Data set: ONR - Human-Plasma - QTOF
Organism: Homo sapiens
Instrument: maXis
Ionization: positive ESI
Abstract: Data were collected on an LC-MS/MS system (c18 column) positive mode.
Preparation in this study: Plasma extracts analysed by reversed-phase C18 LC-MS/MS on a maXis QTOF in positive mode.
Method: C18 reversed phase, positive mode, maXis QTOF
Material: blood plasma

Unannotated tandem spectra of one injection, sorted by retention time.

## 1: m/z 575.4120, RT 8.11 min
575.4143 100
99.0428 5

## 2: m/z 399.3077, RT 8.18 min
399.3089 100
312.3053 8
311.2936 16
164.9216 5
82.9448 5
80.9519 6

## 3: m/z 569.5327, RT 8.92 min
569.5337 100
567.6201 4
552.5265 12
551.5231 12
317.2540 10
313.2935 4
311.3195 5
311.2888 4
123.0421 4
117.0363 6

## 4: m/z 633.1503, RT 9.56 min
633.1502 100
357.0674 5
356.0688 2
355.0699 3
301.0669 1
299.0665 1
287.0107 2
283.0511 1
225.0622 1
223.0637 2

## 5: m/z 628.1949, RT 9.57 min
371.1012 20
359.0289 23
356.0699 27
355.0692 100
299.0631 27
285.0117 30
281.0521 20
225.0422 16
224.0681 13
223.0638 43

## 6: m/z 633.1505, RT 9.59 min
633.1505 100
357.0715 7
300.8090 4
223.0634 4

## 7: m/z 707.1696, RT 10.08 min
707.1680 100
361.0212 1
358.0720 2
357.0695 3
356.0718 3
355.0701 2
286.0123 1
285.0123 2
266.9945 1
184.8914 2

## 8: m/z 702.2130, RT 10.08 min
359.0303 28
357.0657 19
356.0710 25
355.0692 100
341.0182 12
299.0612 40
285.0090 21
281.0529 19
224.0655 13
223.0635 24

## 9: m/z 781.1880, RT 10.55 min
781.1888 100
373.0985 4
371.1042 4
361.0278 3
357.0678 8
356.0723 5
355.0700 6
301.0638 4
299.0643 5
223.0638 3

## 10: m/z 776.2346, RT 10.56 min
372.1035 19
371.1034 37
359.0284 37
357.0670 25
356.0677 37
355.0709 100
341.0175 35
299.0602 48
281.0497 27
223.0648 34

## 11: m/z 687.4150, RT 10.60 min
687.4138 100
685.4366 19
311.1431 4
237.1039 4
197.0797 4
140.9056 5
64.9775 4

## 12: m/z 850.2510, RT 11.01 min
429.0874 25
371.1021 34
359.0289 37
357.0659 28
356.0712 32
355.0702 100
299.0612 23
285.0090 15
281.0520 17
223.0627 20

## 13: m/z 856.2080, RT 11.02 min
856.2058 100
429.0885 6
373.1012 7
361.0293 8
357.0678 22
356.0700 13
355.0754 10
342.0229 6
300.0644 6
299.0610 6

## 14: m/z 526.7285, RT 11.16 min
524.6031 44
523.5988 100
357.1465 36
339.1811 22
283.1188 24
255.1198 23
239.0912 23
190.9012 72
123.0417 33
121.0604 22

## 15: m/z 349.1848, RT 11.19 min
349.1830 100
347.1730 14
293.1341 9
233.0810 7
123.0438 6

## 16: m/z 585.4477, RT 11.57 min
585.4501 100
583.3875 10
583.3407 5
582.4025 4
558.0189 7
267.1216 8
219.0989 4
190.9018 4
137.0559 5
123.0411 4

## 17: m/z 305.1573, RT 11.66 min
305.1577 100
303.1439 8
249.1808 4
249.1157 4
167.9904 4
80.9485 12

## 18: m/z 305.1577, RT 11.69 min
305.1572 100
303.1433 12
247.1341 4
221.1148 4
167.9936 5
132.9850 3
80.9489 9

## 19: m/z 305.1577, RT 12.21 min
305.1574 100
303.1456 14
167.9906 8
80.9450 4

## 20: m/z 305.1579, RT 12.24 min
305.1582 100
303.1428 13
91.0525 9
80.9487 5

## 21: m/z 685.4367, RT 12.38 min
685.4377 100
683.6063 3
683.4384 5
683.3389 3
237.1073 3
226.9526 3
211.0959 3
197.0777 4
132.9893 3
129.9882 6

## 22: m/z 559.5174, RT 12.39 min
559.5179 100
557.4907 4
293.1349 3
209.0804 5
197.0785 4
181.0836 5
158.9642 8
123.0427 5
107.9667 6
90.9757 4

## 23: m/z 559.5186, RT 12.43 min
559.5198 100
255.1194 4
223.0931 5
209.0801 4
197.0788 4
195.1012 5
181.0831 5
158.9640 5
123.0422 5
90.9778 3

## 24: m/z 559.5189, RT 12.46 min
559.5161 100
557.4520 3
557.3854 4
237.1091 3
226.9519 5
193.0850 3
181.0855 5
158.9642 5
137.0605 4
123.0416 7

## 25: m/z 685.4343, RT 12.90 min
685.4394 100
683.4236 4
329.1547 4
295.1534 4
267.1207 5
209.0791 5
195.0970 6
158.9629 5
132.9870 4
123.0440 4

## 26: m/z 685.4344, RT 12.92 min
685.4347 100
683.4406 6
315.1941 4
255.1182 5
226.9526 5
181.0872 6
158.9629 4
137.0602 5
132.9868 3
123.0417 5

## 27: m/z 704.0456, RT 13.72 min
645.0162 16
644.0123 100
602.0385 8

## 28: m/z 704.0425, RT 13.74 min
645.0091 12
644.0081 100
602.0319 11
582.0056 4
